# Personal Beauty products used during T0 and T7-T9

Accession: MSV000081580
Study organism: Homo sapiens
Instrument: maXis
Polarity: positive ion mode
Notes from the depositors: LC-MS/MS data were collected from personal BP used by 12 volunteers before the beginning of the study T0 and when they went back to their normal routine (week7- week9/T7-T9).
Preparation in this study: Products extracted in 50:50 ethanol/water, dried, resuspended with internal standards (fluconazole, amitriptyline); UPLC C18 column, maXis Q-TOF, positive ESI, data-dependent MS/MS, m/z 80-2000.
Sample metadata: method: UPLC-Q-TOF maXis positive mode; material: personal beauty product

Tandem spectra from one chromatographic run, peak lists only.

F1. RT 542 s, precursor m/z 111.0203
78.9970 35
87.0018 8
88.0071 54
91.0039 39
92.0042 45
96.9936 19
97.0102 46
98.9634 29
99.0168 29
100.0134 41
101.0588 21
105.9387 30
106.0103 23
109.0202 100

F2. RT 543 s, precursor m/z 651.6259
138.9106 6
181.9515 8
207.1549 5
208.8896 7
232.1260 8
290.2149 8
296.8633 5
307.3534 5
316.8391 8
322.2441 5
334.1500 5
335.1464 5
337.1063 12
337.1730 9
337.3083 100
337.8158 7
338.3131 26
339.3177 10
341.7761 7
356.3396 5
437.5342 8
456.3235 10
459.2073 6
511.9531 6
539.6666 6
618.2208 6
648.4333 5
648.5060 5

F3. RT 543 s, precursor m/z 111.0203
75.9386 33
97.0112 62
100.0103 12
101.0088 52
101.0628 12
103.9713 55
107.0485 8
107.0815 13
109.0213 100
109.0717 22

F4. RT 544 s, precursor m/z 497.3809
121.0105 11
158.9626 13
162.9090 9
185.8849 10
190.9028 9
200.8628 10
226.9486 15
235.0915 11
284.8107 13
320.8075 9
326.8892 10
329.2080 10
329.3018 9
382.8007 9
390.7726 12
427.8084 9
442.6972 11
453.7874 13
472.8022 11
473.0486 11
475.7202 13
479.3849 15
489.7963 12
490.9554 8
494.5566 9
495.3899 20
495.5674 14
497.3813 100

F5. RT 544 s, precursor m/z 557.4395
151.0120 5
184.8862 5
220.8654 5
231.1879 5
231.8867 5
249.7960 6
273.3182 6
284.8114 4
307.8728 5
342.7738 5
352.8058 5
360.7928 9
389.7750 7
405.7484 4
410.7412 6
441.2929 6
464.8262 5
476.2276 5
513.6997 6
517.1750 5
535.2651 6
538.4156 7
547.2437 6
554.8924 5
555.3608 6
555.4239 55
555.5341 5
557.4403 100

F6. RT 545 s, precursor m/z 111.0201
88.0042 77
88.9991 37
97.0095 79
98.1010 100
100.0131 83
108.9243 33
109.0177 70

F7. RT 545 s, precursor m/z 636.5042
95.0861 6
106.9539 5
108.9990 5
132.0914 5
140.0728 5
171.1394 64
172.1434 11
190.9055 5
199.1700 54
199.2043 6
199.2432 7
200.1718 14
208.9183 5
215.0806 5
221.1432 5
227.2024 80
228.2033 11
238.8863 5
255.2307 41
256.2353 21
284.8181 5
424.7304 5
482.7004 6
537.0603 5
592.6733 5
601.8166 7
619.4750 6
636.5021 100

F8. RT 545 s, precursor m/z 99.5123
88.0052 100
97.0093 74
98.0025 77

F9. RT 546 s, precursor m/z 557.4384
90.9792 10
107.9637 13
165.0229 13
168.0553 11
170.9697 8
197.0437 11
214.9844 12
219.0551 12
243.1205 9
284.8114 9
285.8087 9
328.8113 9
344.7679 7
346.7825 9
405.6964 7
431.4799 6
464.7405 12
482.7660 10
483.3296 9
490.6867 9
492.8336 6
494.2469 7
501.7531 5
512.0924 8
554.3633 6
555.4244 28
555.9184 7
557.4384 100

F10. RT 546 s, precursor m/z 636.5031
129.9908 21
171.1379 100
184.0598 22
216.8128 20
227.1970 24
255.2307 100
256.2370 37
257.2372 14
282.8318 22
305.1300 26
321.1562 20
343.7754 16
398.7984 21
408.7208 16
430.9800 23
460.9209 19
495.2282 18
508.4232 19
525.6405 22
588.8894 16
598.5093 14
619.4763 20
633.3361 23
633.3943 23
633.4486 16
634.4135 15
634.5078 34
636.5015 96

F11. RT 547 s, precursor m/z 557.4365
90.9716 10
107.9657 10
149.8999 10
150.9117 10
184.8833 6
226.9514 11
284.8145 7
285.8152 12
314.9096 7
342.7780 11
344.7565 6
352.8018 6
371.1786 8
373.8260 7
391.8694 9
418.7814 6
441.2992 9
443.3161 9
448.1680 10
490.7084 7
511.3950 8
521.7735 6
554.3676 8
554.4191 9
554.4518 6
554.7327 8
555.4375 10
557.4371 100

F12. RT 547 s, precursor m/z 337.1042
125.0944 89
125.1322 56
127.1394 53
141.1641 49
161.0995 57
168.0380 100
203.0663 78
205.1993 65
230.8765 35
240.2246 30
279.3057 47
290.8754 53
298.3377 67
311.1357 46
314.8743 53

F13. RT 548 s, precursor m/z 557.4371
80.9472 7
95.0862 13
133.0847 9
136.9655 9
282.8250 6
303.8187 6
308.8324 6
308.9407 10
330.1461 6
342.7680 9
372.1059 9
382.0188 9
385.7307 10
386.7387 6
389.7549 7
447.7050 8
470.8153 6
479.2382 6
488.7680 7
492.8728 10
496.3833 7
507.7956 6
545.1754 6
550.5358 6
553.3381 8
554.4144 11
555.4110 14
557.4385 100

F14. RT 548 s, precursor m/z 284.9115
90.9753 40
116.9726 39
135.0435 45
151.0045 40
155.1167 24
194.8672 36
204.1100 26
210.8818 31
215.8948 23
216.9268 58
220.8674 40
227.2748 39
230.8553 36
232.8592 31
233.8956 54
235.8904 26
238.8775 24
243.9029 45
248.2836 50
251.9116 42
260.2879 16
261.7750 20
261.8968 82
262.1514 31
263.8974 45
268.1595 34
279.9096 100
281.9097 31

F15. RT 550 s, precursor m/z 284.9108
115.9666 27
116.9762 45
133.9785 31
135.0437 20
174.1085 26
175.0778 24
192.8802 22
208.8781 18
210.8855 26
215.8950 40
220.8680 23
227.2363 35
233.9012 77
234.9026 49
235.8970 22
238.8810 31
240.2341 19
243.8817 40
251.9341 24
254.8613 25
261.8952 100
263.8885 49
266.8821 22
267.0445 22
268.1567 19
279.9084 35
281.0564 18
282.9158 37

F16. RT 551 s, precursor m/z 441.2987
107.9700 8
127.0567 13
167.0390 11
184.8944 8
185.0945 11
190.9030 9
191.1475 11
215.0283 9
227.0356 10
238.9111 8
243.9149 9
306.8937 13
316.1602 9
319.1613 10
325.8300 9
334.8047 9
353.1759 9
353.6804 14
354.6868 12
361.1935 15
379.8507 10
381.7206 12
389.7044 14
390.2072 9
403.2100 8
439.3762 32
439.5080 10
441.3029 100

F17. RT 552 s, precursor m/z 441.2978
90.9716 31
136.0713 28
147.1213 40
162.9100 39
177.0085 24
190.9000 21
191.1390 30
213.1664 37
246.0897 24
261.0874 21
297.0516 20
315.1603 22
316.1492 21
325.1518 28
352.6825 28
353.1866 33
353.6801 33
387.1263 22
389.7278 32
390.2068 26
390.7214 40
391.2171 28
396.4202 27
397.8424 23
398.7925 28
401.2121 31
439.3713 100
441.3039 68

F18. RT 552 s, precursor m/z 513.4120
95.0804 8
181.0489 7
181.9514 7
184.8855 8
188.9330 6
191.8984 7
206.8688 6
215.7867 8
249.8022 7
251.8046 7
262.8023 7
290.7942 8
290.8247 7
308.8327 8
311.1218 7
319.8076 7
325.8081 7
382.3379 7
408.7853 10
426.7933 7
447.7811 7
466.3790 6
484.6634 7
489.8011 12
507.8275 6
510.3553 6
511.3368 6
513.4137 100

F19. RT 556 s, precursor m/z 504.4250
107.9658 20
140.0704 16
167.9265 18
168.0386 17
171.1380 97
184.8862 21
189.0478 18
192.9049 20
199.1658 48
200.1703 34
218.9139 17
225.8209 24
227.1980 37
228.2078 22
255.2338 100
256.2451 24
260.9397 17
336.8044 19
339.1910 19
389.3316 18
436.7651 18
460.3197 18
460.8829 18
467.6808 21
483.4564 22
487.4001 16
488.4127 18
501.3570 24

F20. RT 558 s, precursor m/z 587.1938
105.0973 28
133.0858 29
151.0291 41
184.8834 39
190.8991 43
224.0706 26
251.1205 35
258.0096 34
264.1285 24
273.2655 37
282.7919 31
284.8080 32
310.1442 38
336.9283 31
350.8592 32
352.8057 24
369.7860 41
374.1646 27
374.8763 27
382.7617 32
422.8842 31
475.0829 28
500.6760 26
527.4199 30
567.4518 32
584.3685 34
584.4310 24
587.1974 100

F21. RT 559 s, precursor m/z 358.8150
125.0301 38
147.0322 42
178.0708 28
185.8850 16
190.9038 100
203.0892 9
211.8595 36
221.1019 47
242.8355 22
243.8496 38
248.9077 40
271.9298 36
272.1561 21
279.0968 33
314.7689 26
324.8008 25
337.8195 37
357.1394 37
357.1695 40

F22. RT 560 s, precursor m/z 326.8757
90.9755 96
141.9306 35
158.9646 90
176.8816 33
190.9040 54
194.8759 57
212.8706 49
215.8831 37
230.1162 37
230.8677 43
233.9020 37
238.8833 35
243.8905 38
246.8857 46
249.2685 41
251.9151 38
261.9010 100
263.8904 42
264.8852 41
269.9272 33
274.1833 54
279.9409 39
281.8301 49
284.3353 48
284.8518 33
284.9122 31
302.8185 43
325.1842 30

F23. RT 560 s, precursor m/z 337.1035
151.0120 12
162.8061 26
167.9214 29
190.9083 15
198.1812 15
222.9236 23
254.1382 16
303.7637 19
335.1829 16
335.2120 23
337.1051 100

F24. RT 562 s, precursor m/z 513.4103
80.9455 15
181.9516 25
184.8997 14
190.8974 18
215.7868 15
216.9305 15
249.7835 15
260.8467 19
292.0568 15
292.8047 20
309.8329 18
318.7918 14
319.8043 16
337.8006 18
343.8237 25
343.8679 14
352.0632 17
367.0427 19
381.8097 17
383.3222 14
410.8018 18
444.8164 14
453.7876 19
466.9074 16
473.8014 16
487.8183 15
511.3623 15
513.4169 100

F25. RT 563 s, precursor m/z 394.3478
134.1006 5
151.0121 4
151.1514 9
155.0378 6
158.9656 7
160.9673 4
168.0374 6
226.9522 14
242.0494 5
250.1546 5
252.1772 5
253.0019 4
265.1864 5
267.2753 5
308.2569 4
309.2315 4
322.2523 3
329.9337 4
330.9058 5
332.8216 5
333.1807 3
336.2759 4
347.7943 6
354.1741 4
366.8106 5
369.1903 5
378.2716 8
394.3491 100

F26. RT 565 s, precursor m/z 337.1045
90.9793 57
193.9613 37
238.1067 40
252.1583 36
276.8795 30
276.9622 16
289.2541 31
296.8636 32
309.8926 37
311.0345 36
334.1212 23
337.1015 100

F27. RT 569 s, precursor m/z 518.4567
165.0927 69
188.9112 57
208.1059 53
276.0661 33
286.1618 33
343.2231 54
365.1712 55
380.1954 30
385.9773 56
390.7608 27
393.9070 41
430.3946 73
431.3891 45
485.3510 18
515.3560 95
515.4042 33
515.4631 58
516.3542 100
516.4203 47
516.5017 40
518.4571 87

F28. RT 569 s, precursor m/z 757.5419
171.1413 12
184.8877 11
198.8674 10
205.1227 6
216.9229 11
261.1035 9
266.1031 11
283.1532 16
283.2234 7
288.2236 9
289.1525 14
298.0250 10
302.0303 8
356.2007 14
430.3864 6
431.3850 7
472.3854 10
473.3947 7
474.2861 7
501.3081 9
531.3284 7
533.3214 10
571.3514 6
573.3251 9
616.4229 6
755.5287 8
755.8074 14
757.5447 100

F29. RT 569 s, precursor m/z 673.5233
115.0756 24
165.0868 17
197.0856 31
197.1665 22
201.0996 21
202.0705 28
203.0636 19
320.8681 25
372.7855 15
444.9254 12
464.6849 14
473.4077 20
479.2345 21
486.2405 15
490.4315 16
510.7258 11
561.6611 16
583.3984 18
591.6817 7
593.8646 18
631.4138 17
662.2123 11
670.3405 15
670.5120 27
671.0252 19
671.4905 13
671.5712 10
673.5275 100

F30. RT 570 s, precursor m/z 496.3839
158.9657 8
169.1911 6
176.9608 5
176.9820 6
184.8834 5
210.7699 5
226.9574 5
228.8933 4
268.3127 5
269.8192 4
287.8320 4
294.7945 5
337.8558 7
342.7773 5
354.8136 5
362.9179 4
364.3167 6
399.7956 4
413.9341 4
452.0019 7
453.8846 5
457.9213 4
461.1815 6
489.8282 5
493.0365 5
494.2555 4
494.5667 4
496.3871 100
